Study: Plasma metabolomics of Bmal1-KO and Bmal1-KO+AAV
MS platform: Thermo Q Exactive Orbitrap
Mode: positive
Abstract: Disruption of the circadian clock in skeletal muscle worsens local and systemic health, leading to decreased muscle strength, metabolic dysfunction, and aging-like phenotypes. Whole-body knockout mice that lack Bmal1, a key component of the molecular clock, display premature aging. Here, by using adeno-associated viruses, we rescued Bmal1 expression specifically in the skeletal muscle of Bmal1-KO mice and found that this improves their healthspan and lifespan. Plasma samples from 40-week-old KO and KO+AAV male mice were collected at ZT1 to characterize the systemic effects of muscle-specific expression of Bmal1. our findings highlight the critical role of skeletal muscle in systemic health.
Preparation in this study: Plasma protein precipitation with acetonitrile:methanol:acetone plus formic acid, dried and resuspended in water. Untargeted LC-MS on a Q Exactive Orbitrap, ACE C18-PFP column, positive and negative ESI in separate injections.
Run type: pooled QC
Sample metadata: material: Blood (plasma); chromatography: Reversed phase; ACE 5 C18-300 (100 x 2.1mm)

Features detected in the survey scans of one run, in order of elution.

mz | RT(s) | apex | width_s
153.054 | 219 | 7.2e4 | 210
155.070 | 219 | 3.4e4 | 40
209.153 | 219 | 3.2e4 | 218
163.111 | 219 | 2.0e5 | 204
156.966 | 219 | 1.5e5 | 271
153.955 | 219 | 1.1e5 | 72
172.977 | 219 | 1.1e5 | 212
123.117 | 219 | 9.5e4 | 213
125.060 | 219 | 7.9e4 | 206
167.106 | 219 | 7.0e4 | 205
141.127 | 219 | 5.3e4 | 210
148.039 | 219 | 4.8e4 | 89
181.122 | 219 | 3.0e4 | 126
199.205 | 219 | 2.6e4 | 81
170.973 | 219 | 2.5e4 | 126
89.940 | 219 | 2.4e4 | 196
154.130 | 219 | 2.1e4 | 10
146.961 | 219 | 9.3e4 | 198
158.972 | 219 | 5.6e4 | 49
142.991 | 219 | 3.5e4 | 191
171.174 | 219 | 3.4e4 | 28
211.169 | 219 | 2.5e4 | 133
141.055 | 219 | 2.2e4 | 56
188.978 | 224 | 2.4e4 | 57
102.034 | 225 | 3.9e4 | 1
174.024 | 227 | 2.7e4 | 183
159.963 | 229 | 3.7e4 | 10
91.055 | 230 | 2.2e5 | 193
97.008 | 230 | 1.3e5 | 178
125.002 | 230 | 1.3e5 | 185
88.525 | 230 | 5.6e4 | 11
120.981 | 230 | 5.5e4 | 7
98.984 | 230 | 5.4e4 | 220
102.034 | 230 | 5.3e4 | 3
99.004 | 230 | 4.6e4 | 123
93.037 | 230 | 4.0e4 | 10
79.520 | 230 | 3.7e4 | 1
123.014 | 230 | 3.6e4 | 12
90.020 | 230 | 3.2e4 | 6
74.061 | 230 | 2.9e4 | 26
76.040 | 230 | 2.4e4 | 9
95.049 | 230 | 2.1e4 | 24
92.523 | 230 | 2.1e4 | 4
91.028 | 231 | 3.7e4 | 5
142.962 | 231 | 2.9e4 | 19
183.988 | 231 | 2.6e4 | 90
88.525 | 238 | 3.1e4 | 9
224.110 | 243 | 6.3e4 | 6
159.963 | 243 | 3.3e4 | 9
274.121 | 244 | 2.2e4 | 9
166.047 | 248 | 1.8e5 | 5
88.525 | 248 | 4.2e4 | 6
240.105 | 251 | 3.3e4 | 5
159.963 | 252 | 3.7e4 | 21
142.962 | 253 | 2.6e4 | 27
82.538 | 262 | 5.0e4 | 5
102.034 | 262 | 4.9e4 | 2
88.525 | 262 | 3.8e4 | 28
111.039 | 262 | 2.3e4 | 5
107.001 | 262 | 2.2e4 | 85
81.015 | 262 | 2.1e4 | 2
143.996 | 269 | 1.9e5 | 208
194.084 | 273 | 2.9e4 | 6
216.066 | 274 | 1.0e5 | 6
159.963 | 274 | 3.3e4 | 3
173.078 | 280 | 1.6e5 | 6
151.096 | 280 | 4.1e4 | 8
142.962 | 280 | 2.6e4 | 42
234.951 | 282 | 2.2e4 | 116
159.963 | 282 | 3.6e4 | 3
163.940 | 285 | 1.3e5 | 196
181.950 | 285 | 8.0e4 | 20
204.966 | 285 | 7.4e4 | 216
152.997 | 285 | 7.2e4 | 181
158.972 | 285 | 5.6e4 | 26
184.969 | 285 | 4.8e4 | 186
157.046 | 285 | 4.5e4 | 160
167.055 | 285 | 3.8e4 | 14
191.104 | 285 | 3.3e4 | 186
203.938 | 285 | 3.1e4 | 128
149.952 | 285 | 2.2e4 | 43
159.963 | 287 | 3.0e4 | 1
88.525 | 289 | 5.0e4 | 13
79.520 | 289 | 3.0e4 | 2
102.034 | 289 | 2.8e4 | 1
138.986 | 289 | 2.4e4 | 166
158.972 | 294 | 5.3e4 | 11
159.963 | 294 | 4.1e4 | 8
146.029 | 295 | 7.8e4 | 184
88.525 | 295 | 3.8e4 | 15
159.963 | 301 | 3.3e4 | 1
159.963 | 304 | 3.5e4 | 5
105.070 | 304 | 2.5e4 | 185
158.972 | 305 | 5.4e4 | 10
151.008 | 310 | 2.8e4 | 180
159.963 | 310 | 3.0e4 | 5
142.961 | 317 | 2.1e4 | 7
158.972 | 317 | 4.7e4 | 5
159.963 | 317 | 3.5e4 | 5
88.525 | 318 | 4.1e4 | 11
